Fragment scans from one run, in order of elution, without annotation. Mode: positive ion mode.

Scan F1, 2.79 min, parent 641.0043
strong (>30%): 602.029
medium (5-30%): 641.003 637.985 622.041 619.962 603.016 582.026 538.003 517.992 405.230

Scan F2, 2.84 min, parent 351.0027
strong (>30%): 205.083
medium (5-30%): 206.087 173.095 144.958
weak (<5%): 295.023 278.074 270.930 225.064 206.064 196.000

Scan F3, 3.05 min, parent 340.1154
strong (>30%): 282.072 210.059
medium (5-30%): 340.120 283.076 254.038 211.055 182.064
weak (<5%): 236.071 162.095 95.082

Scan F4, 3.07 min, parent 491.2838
strong (>30%): 229.153 136.078
medium (5-30%): 295.187 263.152 235.143 230.159
weak (<5%): 276.870 191.076 137.078 120.057

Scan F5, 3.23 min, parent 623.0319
strong (>30%): 623.032 558.016 540.005 477.988
medium (5-30%): 475.992 455.986 415.971 413.976 393.969 331.952

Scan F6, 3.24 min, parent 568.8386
strong (>30%): 230.113
medium (5-30%): 468.234 393.954 243.135 227.131 226.124 226.098 213.087 193.957 183.148

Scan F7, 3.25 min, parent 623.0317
strong (>30%): 623.032 558.016 540.005 477.988
medium (5-30%): 541.009 475.992 455.986 415.970 413.975 393.968

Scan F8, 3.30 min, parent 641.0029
strong (>30%): 602.024
medium (5-30%): 641.000 637.945 603.023 540.006 518.007 477.991 439.170 393.971 114.969

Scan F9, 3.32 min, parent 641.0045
strong (>30%): 602.025
medium (5-30%): 637.978 603.031 601.971 582.017 539.999 521.998 518.004 371.973 137.043

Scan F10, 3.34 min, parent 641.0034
strong (>30%): 602.026
medium (5-30%): 641.001 604.036 603.023 583.027 582.012 562.008 538.003 518.002 290.925

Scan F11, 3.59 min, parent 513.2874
strong (>30%): 245.112
medium (5-30%): 472.295 455.267 358.215 342.182 246.119 199.146 195.113 171.145 120.085

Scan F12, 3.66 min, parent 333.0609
strong (>30%): 333.059
medium (5-30%): 248.055 244.097 219.042 178.043 176.026 157.078 156.083 127.071 108.035

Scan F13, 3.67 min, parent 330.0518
strong (>30%): 312.082 311.081 156.077 156.014
medium (5-30%): 248.053 245.102 230.042 157.079 154.067 108.048

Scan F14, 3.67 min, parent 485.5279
strong (>30%): 385.046 311.079
medium (5-30%): 386.044 367.035 349.027 312.085 245.099 218.020 156.077 156.014

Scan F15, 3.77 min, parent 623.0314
strong (>30%): 623.031 558.017 540.005 477.988
medium (5-30%): 475.994 455.985 415.971 413.977 393.969 331.953

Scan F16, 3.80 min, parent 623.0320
strong (>30%): 623.031 558.016 540.005 477.988
medium (5-30%): 541.008 475.992 455.986 415.970 413.975 393.969

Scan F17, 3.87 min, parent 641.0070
strong (>30%): 602.026
medium (5-30%): 638.906 603.024 582.021 519.979 353.977 353.033 281.002 183.150 133.093

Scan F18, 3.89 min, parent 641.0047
strong (>30%): 602.030
medium (5-30%): 641.000 604.023 603.026 582.002 562.014 518.012 477.991 300.998 295.126

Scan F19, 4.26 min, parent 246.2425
strong (>30%): 246.241
medium (5-30%): 229.229 228.235 202.221 184.200 165.006 107.069 106.093 106.076 97.072

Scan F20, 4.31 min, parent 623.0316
strong (>30%): 623.032 558.016 540.005 477.987
medium (5-30%): 541.008 475.993 455.987 415.972 413.975 393.970

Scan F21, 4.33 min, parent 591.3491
strong (>30%): 278.189
medium (5-30%): 279.193 233.131 191.084 105.075
weak (<5%): 280.196 234.138 218.108 178.075 155.087

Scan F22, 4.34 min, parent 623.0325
strong (>30%): 623.032 558.016 540.005 477.987
medium (5-30%): 541.009 475.992 455.986 415.969 413.973 393.969

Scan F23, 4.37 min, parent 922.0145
strong (>30%): 922.013
medium (5-30%): 789.982
weak (<5%): 789.929 713.967 668.821 622.018 541.019 423.267 298.816 240.913

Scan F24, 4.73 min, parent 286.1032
strong (>30%): 268.094
medium (5-30%): 269.098 226.212 212.109 184.112 133.044
weak (<5%): 284.297 258.915 213.108 152.074

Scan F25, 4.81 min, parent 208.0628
strong (>30%): 184.112
medium (5-30%): 201.003 200.071 194.993 160.074 148.086 143.051 127.982 107.052 97.071

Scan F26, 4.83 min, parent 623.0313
strong (>30%): 623.032 558.016 540.005 477.986 322.103
medium (5-30%): 475.992 455.986 415.971 413.975 393.968

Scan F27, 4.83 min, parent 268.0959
strong (>30%): 268.094 212.111 184.116
medium (5-30%): 213.107 185.114
weak (<5%): 240.111 194.949 165.050 157.090 109.098

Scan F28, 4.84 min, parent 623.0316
strong (>30%): 623.032 558.017 540.006 477.988
medium (5-30%): 541.009 475.991 455.987 415.969 413.974 393.969

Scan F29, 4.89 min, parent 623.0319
strong (>30%): 623.032 558.016 540.005 477.988
medium (5-30%): 541.010 475.992 455.985 415.972 413.976 393.969

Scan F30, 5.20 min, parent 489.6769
strong (>30%): 342.115 333.110 328.100
medium (5-30%): 489.676 343.119 319.095 314.085 268.095
weak (<5%): 388.105 334.112

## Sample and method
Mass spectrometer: maXis
Run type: pooled QC
Data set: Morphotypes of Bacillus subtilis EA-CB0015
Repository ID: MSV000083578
